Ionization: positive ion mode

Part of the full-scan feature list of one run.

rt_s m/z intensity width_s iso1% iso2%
254 644.397 1.8e4 2 - -
254 650.832 1.7e4 1 - -
254 650.548 1.7e4 2 - -
254 639.243 1.5e4 1 - -
254 748.635 1.4e4 3 - -
254 643.548 1.4e4 1 - -
254 650.981 1.3e4 1 - -
254 571.982 1.2e4 2 - -
254 755.800 1.2e4 2 - -
254 756.790 1.1e4 2 - -
254 565.851 9.6e3 2 - -
255 656.836 1.9e4 2 - -
255 576.985 1.4e4 2 81 -
255 651.398 1.2e4 1 - -
255 577.605 1.2e4 1 - -
255 583.239 1.1e4 2 - -
255 771.477 9.7e3 2 - -
255 770.473 8.6e3 1 - -
255 669.565 8.7e3 1 - -
255 239.966 6.4e3 3 - -
256 851.956 1.1e4 3 - -
256 290.073 7.0e3 4 - -
256 601.709 5.7e3 5 - -
256 113.963 1.3e4 88 - -
256 255.942 8.1e3 7 - -
256 929.308 1.8e4 3 - -
256 851.788 1.7e4 5 - -
256 247.244 1.4e4 2 - -
257 481.140 2.8e4 3 19 -
257 479.141 2.4e4 3 - -
258 202.215 7.3e3 2 - -
259 353.229 1.9e4 3 18 -
259 261.110 2.7e4 3 - -
261 199.181 1.3e4 2 - -
261 262.236 9.9e3 2 - -
262 231.907 6.1e3 3 - -
263 272.933 6.7e3 14 - -
264 261.110 8.6e4 3 12 -
268 453.336 1.0e4 2 33 -
270 255.945 7.7e3 3 - -
271 298.045 3.9e4 3 - -
271 241.981 2.1e4 3 - -
271 198.940 1.4e4 1 - -
271 316.054 1.2e4 1 - -
271 188.918 1.1e4 1 - -
271 101.949 8.7e3 88 - -
271 231.907 8.3e3 16 - -
271 151.034 7.3e3 79 - -
271 273.956 5.9e3 5 - -
272 239.966 6.4e3 12 - -
274 557.221 1.4e4 2 25 -
275 255.945 8.7e3 5 - -
276 287.173 6.0e3 2 - -
278 367.136 5.8e3 3 - -
278 239.966 6.7e3 4 - -
279 250.177 1.9e4 6 14 -
282 271.188 1.1e4 3 - -
283 225.195 5.3e4 3 13 -
283 247.176 6.2e3 2 - -
284 292.150 1.6e4 3 14 -
285 156.041 8.8e3 122 - -
285 236.999 6.0e3 48 - -
286 165.046 6.6e3 104 - -
286 143.996 2.5e4 103 - -
287 272.933 7.2e3 21 - -
289 185.113 6.2e3 20 - -
290 355.263 3.5e4 2 23 4
290 353.156 2.0e4 2 16 -
290 373.273 1.3e4 2 25 -
290 160.986 7.5e3 104 - -
290 128.019 8.6e3 105 - -
290 208.943 6.1e3 104 - -
292 309.131 8.5e4 3 12 -
292 475.239 6.2e3 3 - -
293 255.945 9.7e3 15 - -
293 239.966 7.6e3 6 - -
294 299.182 3.4e4 2 - -
295 272.933 7.9e3 3 - -
295 230.246 4.6e4 2 14 -
297 290.270 8.7e4 2 15 -
298 232.927 7.3e3 105 - -
299 288.291 1.1e4 6 19 -
299 288.287 9.9e3 3 20 -
301 272.257 9.5e3 2 - -
301 254.246 6.9e3 2 - -
302 158.960 1.0e4 100 - -
302 239.966 7.8e3 11 22 -
302 231.907 7.0e3 31 - -
304 185.114 7.0e3 26 - -
305 272.933 8.0e3 8 - -
305 288.291 4.1e4 2 16 -
305 110.008 1.5e4 99 - -
306 255.945 1.0e4 2 - -
306 491.229 8.0e4 2 22 49
306 215.158 5.6e4 3 13 -
306 535.204 2.7e4 3 23 108
307 318.105 1.3e4 3 15 46
307 130.966 2.4e4 106 - -
307 128.950 1.2e4 106 - -
308 254.246 2.2e4 3 18 -
309 214.252 1.6e4 3 - -
309 255.945 1.0e4 4 - -
310 350.986 7.1e3 4 - -
310 348.988 7.1e3 4 - -
311 327.178 1.5e4 3 15 -
311 239.966 8.0e3 6 - -
311 256.299 7.9e3 3 17 -
312 228.267 5.8e3 3 - -
313 230.246 2.9e4 2 14 -
313 344.277 7.8e3 2 - -
315 123.040 1.2e4 120 - -
315 231.907 6.5e3 21 - -
316 142.976 3.4e4 105 - -
316 238.216 6.4e3 3 - -
317 839.459 9.9e3 3 - -
317 839.659 8.3e3 3 - -
317 847.253 6.4e3 3 - -
317 158.027 2.7e4 122 - -
317 839.257 7.1e3 3 - -
319 174.127 2.6e4 3 13 -
319 298.273 2.4e4 3 20 -
319 320.256 1.3e4 2 - -
320 387.321 4.9e4 2 - -
320 324.234 1.7e4 3 20 -
323 185.115 7.3e3 33 - -
323 272.933 8.0e3 10 - -
323 97.991 3.7e4 104 - -
323 255.945 1.0e4 13 - -
324 358.294 5.9e3 3 - -
325 437.193 2.2e4 3 25 -
325 453.164 6.7e3 4 - -
325 415.210 7.0e3 3 28 -
326 239.966 7.8e3 13 - -
326 429.368 2.3e4 2 23 -
326 268.261 1.2e4 3 18 -
326 346.198 1.9e4 3 19 -
327 112.978 1.1e4 106 - -
327 238.112 4.7e4 2 23 -
327 325.139 1.2e4 2 16 -
327 307.128 1.2e4 3 16 -
327 459.465 4.7e4 3 6 -
327 159.076 1.4e4 3 - -
327 482.321 9.3e3 3 30 -
327 230.122 8.0e3 2 - -
327 459.636 7.9e3 2 - -
327 521.217 6.8e3 3 29 -
328 492.307 1.0e4 3 32 -
329 413.337 6.6e4 3 22 3
329 82.014 5.8e3 78 - -
329 370.294 1.0e4 3 - -
329 337.233 6.0e3 5 - -
330 302.305 3.9e4 2 - -
330 468.309 3.9e4 3 21 -
330 253.633 8.3e3 4 - -
330 104.107 7.1e3 4 - -
330 279.096 1.2e4 4 - -
330 457.229 7.2e3 3 28 -
331 214.088 4.4e4 120 - -
331 167.012 1.5e4 90 - -
331 318.301 5.1e4 3 17 2
331 539.209 1.2e4 2 29 -
331 184.002 1.1e4 94 - -
332 255.945 1.0e4 8 - -
332 272.936 8.2e3 5 - -
333 239.966 7.8e3 29 - -
333 272.200 2.0e4 3 18 -
333 459.379 8.1e3 3 26 -
335 455.386 9.5e3 3 26 -
336 426.260 1.3e4 3 20 -
337 354.284 9.2e4 3 15 2
337 359.239 7.6e4 3 14 3
337 175.133 7.0e3 3 - -
337 382.316 1.5e4 3 - -
337 552.260 2.8e4 3 28 6
337 295.608 1.7e4 3 9 -
337 282.277 1.5e4 3 19 -
337 569.247 9.4e3 3 26 -
337 450.295 7.7e3 3 - -
338 104.106 7.9e4 3 5 -
338 490.290 6.4e4 2 19 -
338 468.527 3.8e4 2 - -
338 254.131 2.5e4 3 - -
338 262.637 1.7e4 3 - -
338 492.309 8.6e3 5 34 -
339 239.962 7.2e3 3 - -
340 452.274 9.2e3 3 21 -
340 518.322 4.9e4 3 23 4
340 278.638 1.4e4 3 - -
341 228.270 4.5e4 2 15 -
341 255.942 9.4e3 4 - -
341 266.638 2.4e4 3 - -
341 542.321 1.2e4 3 29 -
341 516.305 1.0e4 3 25 -
343 266.284 2.0e4 3 16 -
343 322.270 6.6e4 2 18 2
343 284.292 5.6e4 3 13 -
343 252.269 3.0e4 3 18 -
343 282.583 3.0e4 2 9 -
343 264.268 2.2e4 3 - -
343 306.297 6.6e3 3 - -
344 118.064 1.5e4 93 - -
344 149.060 1.8e4 3 11 -
345 255.945 9.7e3 15 - -
345 231.907 6.1e3 17 - -
346 416.339 2.2e4 3 24 5
346 512.333 5.8e3 3 - -
346 447.180 1.9e4 3 19 -
346 490.224 1.3e4 3 21 -
346 434.264 1.0e4 3 25 -
346 311.257 9.6e3 3 19 -
346 410.267 8.3e3 3 19 -
347 245.615 1.8e4 3 23 -
347 474.257 1.3e4 3 - -
347 284.295 5.8e3 2 - -
348 275.644 1.4e4 8 30 -
348 267.139 7.4e4 3 20 -
348 578.276 5.7e4 3 26 6
348 494.727 3.3e4 2 - -
348 513.298 2.7e4 2 49 -
348 258.653 2.3e4 3 42 -
348 595.264 1.9e4 3 23 -
348 532.276 1.4e4 3 22 -
348 476.310 1.3e4 4 26 -
348 317.110 9.1e3 4 49 -
348 309.117 8.9e3 5 39 -
348 601.276 8.2e3 3 29 -
348 562.296 7.3e3 4 34 27
348 372.309 8.5e4 2 19 -
348 308.616 2.8e4 4 29 -
348 258.650 2.0e4 4 47 -
348 494.845 1.1e4 2 52 -
348 457.231 1.1e4 3 22 -
349 300.625 1.0e4 5 48 -
349 304.299 1.6e4 3 21 -
349 258.278 9.9e3 2 - -
350 255.193 4.2e4 3 - -
350 482.322 1.8e4 3 25 -
351 277.236 1.4e4 3 18 -
351 322.295 1.0e4 3 19 -
351 256.299 5.7e3 4 25 -
352 343.245 3.6e4 3 16 -
352 321.263 2.0e4 3 - -
352 527.130 6.9e3 3 27 14
352 511.155 1.3e4 3 26 -
352 284.295 2.8e4 3 20 -
352 330.299 6.6e3 3 - -
353 478.290 3.9e4 3 20 4
353 337.272 1.8e4 3 22 -
353 473.195 6.8e3 3 - -
353 526.297 1.2e4 3 25 -
354 361.272 1.1e4 5 28 -
354 502.293 2.1e4 3 29 -
354 568.336 1.6e4 3 29 -
354 604.291 1.9e4 3 31 10
355 542.323 7.6e4 2 23 -
355 520.570 2.5e4 2 4 -
355 184.072 1.2e4 2 - -
355 271.660 1.2e4 3 41 -
355 321.623 1.2e4 3 40 -
355 240.099 1.1e4 4 - -
355 621.282 7.5e3 3 28 -
355 319.191 8.7e3 3 - -
355 566.320 7.6e3 3 27 -
355 544.337 6.4e4 3 24 4
355 442.350 2.1e4 3 26 -
356 291.646 1.7e4 3 30 -
356 440.275 6.8e3 3 23 -
357 369.350 1.2e4 59 - -
357 140.999 1.1e4 121 - -
357 185.115 6.0e3 9 - -
357 260.638 4.6e4 3 28 -
357 566.274 1.0e4 3 32 -
357 255.945 9.1e3 7 - -
357 302.616 7.7e3 3 30 -
358 504.305 2.7e4 4 22 -
358 482.546 1.0e4 2 - -
358 184.003 1.0e4 4 - -
358 269.643 7.8e3 3 - -
358 526.291 5.7e4 3 24 5
358 398.325 3.7e4 3 23 -
359 303.648 5.0e4 2 31 -
359 524.271 6.7e3 2 - -
359 652.292 6.3e3 2 35 -
359 250.634 5.9e3 3 - -
360 473.197 5.6e4 3 18 -
360 590.320 5.1e4 2 24 4
360 500.272 4.6e4 3 20 -
360 258.623 3.8e4 2 - -
360 516.238 2.9e4 3 20 -
360 478.514 2.7e4 2 - -
360 460.280 2.3e4 3 - -
360 497.197 9.1e3 3 23 -
360 457.226 6.9e3 3 - -
360 337.273 2.5e4 3 20 -
360 455.185 1.8e4 4 - -
360 457.398 1.1e4 3 - -
360 361.272 7.5e3 4 25 -
360 518.290 3.5e4 3 57 -
360 603.291 1.4e4 5 - -
360 643.275 1.2e4 5 - -
360 530.289 1.1e4 2 52 -
360 659.245 8.7e3 4 - -
360 563.313 7.6e3 3 64 -
360 537.260 6.3e3 3 - -
361 241.980 1.7e4 3 - -
361 101.950 1.1e4 1 - -
361 231.908 9.1e3 1 - -
361 151.033 7.7e3 1 - -
361 308.620 6.4e3 5 - -
361 271.660 9.2e4 3 39 -
361 521.869 6.9e4 3 - -
361 542.558 6.7e4 3 5 -
361 566.321 6.5e4 3 22 -
361 279.818 6.2e4 3 - -
361 291.646 6.1e4 3 28 -
361 483.248 6.1e4 3 - -
361 321.624 5.4e4 4 33 -
361 280.650 4.4e4 3 - -
361 621.284 4.2e4 4 23 4
361 551.312 3.5e4 3 44 -
361 798.977 2.7e4 2 83 -
361 531.325 2.4e4 3 96 -
361 550.302 2.4e4 3 58 -
361 313.634 2.2e4 4 40 -
361 272.659 2.2e4 3 20 -
361 522.144 1.8e4 2 - -
361 588.315 1.7e4 4 37 -
361 184.072 1.7e4 3 - -
361 281.645 1.5e4 3 - -
361 589.793 1.4e4 3 21 -
361 240.099 1.4e4 3 13 -
361 542.744 1.4e4 2 - -
361 581.798 1.2e4 3 86 -
361 801.977 1.1e4 2 106 -
361 623.439 9.3e3 2 - -
361 544.576 9.3e3 2 - -
361 177.956 9.2e3 5 - -
361 833.478 7.0e3 2 94 -
361 506.737 6.6e3 3 90 -
361 810.979 6.5e3 2 82 -
361 841.965 6.0e3 2 - -
361 619.256 5.7e3 3 31 -
362 330.120 2.0e4 3 - -
362 372.528 1.9e4 3 68 -
362 288.635 1.3e4 3 - -
362 330.616 9.7e3 2 31 -
362 558.791 7.1e3 3 - -
362 610.308 6.1e3 4 39 27
362 627.297 2.7e4 4 50 11
362 319.195 1.3e4 3 17 -
362 626.275 6.7e3 4 - -
363 279.092 1.1e4 46 - -
363 659.250 7.6e3 3 31 -
363 472.342 7.3e3 3 28 -
363 436.282 2.5e4 4 20 -
364 81.520 1.9e4 102 - -
365 330.336 1.4e4 3 21 -
365 448.339 2.9e4 3 26 5
365 255.942 9.0e3 11 - -
366 448.344 2.8e4 3 26 5
366 466.292 1.3e4 3 - -
366 258.623 5.8e3 3 - -
366 184.002 1.0e4 5 - -
367 424.342 6.6e4 3 24 4
367 271.660 6.0e3 3 - -
367 272.933 6.3e3 12 - -
367 235.169 1.4e4 3 - -
367 239.966 6.7e3 13 - -
368 273.646 2.1e4 4 28 -
368 504.307 9.9e3 3 24 -
368 363.288 8.8e3 4 24 -
369 492.241 8.9e3 3 28 -
369 454.292 9.0e4 3 17 2
369 313.272 7.1e4 3 17 -
369 246.623 1.8e4 3 25 -
369 286.310 1.5e4 3 21 -
369 476.274 1.4e4 3 26 -
369 530.321 1.4e4 4 24 -
369 449.194 1.0e4 2 21 -
369 506.360 5.8e3 3 - -
369 279.233 5.0e4 4 - -
369 546.354 3.7e4 3 24 -
369 570.355 3.3e4 3 28 6
369 455.294 1.7e4 3 13 -
369 292.653 9.5e3 3 29 -
370 568.337 1.1e4 3 25 -
370 304.654 8.6e3 3 43 -
370 592.338 8.2e3 3 31 -
370 61.008 6.2e3 107 - -
370 457.202 1.1e4 3 20 -
370 250.627 6.1e3 3 35 -
370 259.658 8.7e3 2 49 -
370 507.323 7.9e3 3 71 -
370 484.279 7.5e3 3 - -
370 318.620 6.5e3 3 - -
370 184.073 6.2e4 3 - -
370 515.314 5.9e4 2 51 -
370 496.745 5.1e4 3 - -
370 534.293 4.4e4 3 21 10
370 309.625 4.0e4 3 28 -
